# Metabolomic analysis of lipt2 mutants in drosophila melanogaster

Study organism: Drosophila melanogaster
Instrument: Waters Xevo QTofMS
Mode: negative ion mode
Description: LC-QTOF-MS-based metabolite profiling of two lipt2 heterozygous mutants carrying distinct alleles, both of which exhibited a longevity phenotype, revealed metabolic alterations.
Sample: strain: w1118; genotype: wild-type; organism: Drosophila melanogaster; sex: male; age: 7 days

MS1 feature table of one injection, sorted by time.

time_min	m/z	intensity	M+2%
18.95	226.947	4.1e0	-
18.99	188.966	6.2e0	-
19.00	240.971	1.5e1	-
19.00	72.944	2.0e0	-
19.02	299.011	7.1e0	-
19.04	201.027	7.1e0	-
19.09	158.987	7.1e0	-
19.09	158.922	2.0e0	-
19.12	128.957	7.8e0	-
19.14	142.976	1.6e1	-
19.14	142.016	1.0e1	-
19.20	244.970	6.1e0	-
19.22	91.007	6.1e0	-
19.26	128.957	9.9e0	-
19.29	125.048	2.0e0	-
19.37	240.966	1.3e1	-
19.43	142.972	1.5e1	-
19.47	231.969	4.1e0	-
19.50	128.962	5.1e0	-
19.51	112.987	1.6e1	-
19.54	102.958	7.1e0	-
19.55	60.016	6.1e0	-
19.55	89.023	3.0e0	-
19.60	105.020	3.0e0	-
19.61	188.973	1.0e1	-
19.63	142.017	1.2e1	-
19.67	226.957	3.0e0	-
19.68	90.997	3.0e0	-
19.69	188.978	8.1e0	-
19.72	60.016	5.1e0	-
19.74	156.106	3.0e0	-
19.77	102.953	3.0e0	-
19.85	143.025	3.0e0	-
19.86	158.990	6.1e0	-
19.90	91.003	4.8e0	-
19.91	240.969	1.3e1	-
